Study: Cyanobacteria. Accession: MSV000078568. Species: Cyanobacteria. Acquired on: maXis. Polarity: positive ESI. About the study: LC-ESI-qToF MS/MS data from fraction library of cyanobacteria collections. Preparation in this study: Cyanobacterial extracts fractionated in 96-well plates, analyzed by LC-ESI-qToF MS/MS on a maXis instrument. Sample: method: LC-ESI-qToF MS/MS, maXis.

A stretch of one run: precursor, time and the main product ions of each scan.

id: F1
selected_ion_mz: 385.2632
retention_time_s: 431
x: [177.0864,178.0927,191.0989,217.1199,218.1255,241.1228,244.1406,257.1507,258.1544,261.1499,297.1822,298.1890,299.1925,315.1926,327.1919,327.2282,338.1824,339.1920,340.1952,341.1989,367.2221,368.2252]
int: [0.07,0.04,0.05,0.07,0.04,0.03,0.07,0.39,0.11,0.04,0.09,0.68,0.13,0.09,0.09,0.04,0.07,1.00,0.17,0.03,0.26,0.05]

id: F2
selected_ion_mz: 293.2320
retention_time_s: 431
x: [109.1000,112.0737,112.1200,140.1005,142.1264,145.1098,149.0246,152.0614,153.0913,160.1308,161.1333,164.1192,167.1105,191.1474,193.1171,194.0999,249.1524,249.1830,263.0617,269.1189,273.2121,291.1922]
int: [0.15,0.17,0.13,0.15,0.16,0.15,0.15,0.14,0.14,1.00,0.22,0.14,0.21,0.17,0.14,0.17,0.20,0.14,0.14,0.14,0.16,0.27]

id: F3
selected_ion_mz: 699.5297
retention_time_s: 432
x: [233.1507,235.1291,274.1888,359.2154,361.2346,362.2366,363.2386]
int: [0.04,0.05,0.13,0.02,1.00,0.23,0.04]

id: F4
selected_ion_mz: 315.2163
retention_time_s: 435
x: [109.1082,121.1051,135.1165,179.1053,229.1725,235.1320,245.1164,245.2193,246.1519,247.1239,260.1356,260.1805,262.1584,263.1678,265.1796,277.2158,285.1878,295.1707,303.2425,305.1757,313.1783,313.2119]
int: [0.60,0.65,0.58,0.53,0.57,0.49,0.47,0.54,0.51,0.52,0.47,0.56,0.49,0.52,0.64,0.49,0.59,0.48,0.55,0.56,0.88,1.00]

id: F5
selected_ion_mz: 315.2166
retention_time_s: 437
x: [65.9596,109.0992,119.0905,123.1215,131.0842,135.1138,149.1307,155.1051,173.1328,185.1395,186.0884,201.1456,214.1228,221.1182,225.0415,233.1916,235.1258,237.1716,251.1976,256.1549,271.1593,313.1846]
int: [0.20,0.19,0.22,0.20,0.20,0.25,0.20,1.00,0.42,0.24,0.20,0.20,0.20,0.23,0.20,0.18,0.19,0.19,0.28,0.18,0.27,0.38]

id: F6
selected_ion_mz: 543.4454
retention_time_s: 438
x: [95.0841,133.1007,135.1163,145.1010,149.1313,159.1154,185.1328,189.1252,197.1289,199.1446,305.2457,306.2476,433.3052,434.3122,479.3450,497.3572,498.3649,499.3709,501.3842,525.3919,526.3976,527.4049]
int: [0.27,0.60,0.37,0.51,0.31,0.43,0.27,0.26,0.44,0.29,0.87,0.45,0.37,0.34,0.26,1.00,0.43,0.37,0.45,0.78,0.48,0.57]

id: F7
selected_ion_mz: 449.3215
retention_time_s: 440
x: [109.1039,178.1264,195.0432,207.0965,233.1160,235.1378,242.0972,242.1436,303.0966,317.1630,336.2213,337.7070,355.1660,375.1682,377.1697,385.2316,398.7610,403.2609,405.1885,406.1224,407.2206,447.2834]
int: [0.69,0.61,0.61,0.60,0.60,0.65,0.64,0.61,0.64,0.63,0.58,0.81,0.77,0.88,0.69,1.00,0.64,0.61,0.64,0.58,0.63,0.63]

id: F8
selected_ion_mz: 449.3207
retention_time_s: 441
x: [168.9855,169.0994,181.0224,197.1331,215.1110,219.0987,243.1015,261.1441,266.1671,277.1692,278.1706,317.2052,319.1184,332.2148,333.7182,335.2224,355.2373,359.2015,361.2448,385.2340,433.3159,447.3420]
int: [0.62,0.58,0.80,0.56,0.62,0.54,0.54,0.56,0.70,0.67,0.54,0.63,0.54,0.58,0.67,1.00,0.72,0.56,0.57,0.89,0.59,0.59]

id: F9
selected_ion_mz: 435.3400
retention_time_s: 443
x: [105.0720,122.0947,133.1000,151.0762,155.1068,178.0070,197.0242,203.1474,208.0341,223.0725,224.1468,231.1454,234.1442,269.0889,275.1652,279.1640,307.1847,308.1690,321.1338,323.2341,374.1421,393.1799]
int: [0.98,0.75,0.89,0.93,0.84,0.87,0.87,0.85,0.74,0.75,0.71,0.74,0.72,0.90,0.82,1.00,0.77,0.98,0.72,0.80,0.72,0.90]

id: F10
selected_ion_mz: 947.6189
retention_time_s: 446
x: [111.0414,161.0538,161.0967,185.1313,191.0755,245.1131,259.1285,295.1274,313.1707,323.1956,325.1562,329.1779,333.1493,341.2196,347.1974,379.1862,448.2602,523.3655,615.3171,715.3981,943.9930,945.5125]
int: [0.38,0.41,0.35,0.36,0.37,0.51,0.41,0.75,0.60,1.00,0.37,0.72,0.74,0.44,0.71,0.91,0.49,0.36,0.41,0.49,0.34,0.52]

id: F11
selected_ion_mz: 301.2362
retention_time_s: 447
x: [119.0819,131.0875,145.0999,149.1282,151.0787,155.1440,159.0950,159.1144,161.1319,163.1466,175.1089,179.1159,183.1169,207.1460,219.2065,239.1745,247.1613,257.1872,283.2125,285.2078,299.1671,299.1980]
int: [0.47,0.31,0.84,0.33,0.33,0.32,0.33,0.46,0.47,0.29,0.43,0.35,0.29,0.34,0.33,0.36,0.30,1.00,0.30,0.37,0.30,0.63]

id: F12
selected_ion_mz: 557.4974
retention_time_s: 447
x: [95.0828,109.1004,123.1159,135.1141,137.1300,147.1192,161.1334,163.1432,173.1346,197.1556,205.1550,209.1537,223.1688,243.2082,261.2226,279.2310,280.2345,332.1424,343.2226,344.2238,521.4371,539.4495]
int: [0.14,0.15,0.10,0.08,0.19,0.09,0.06,0.07,0.06,0.10,0.06,0.07,0.07,0.06,0.14,1.00,0.30,0.06,0.08,0.06,0.06,0.14]
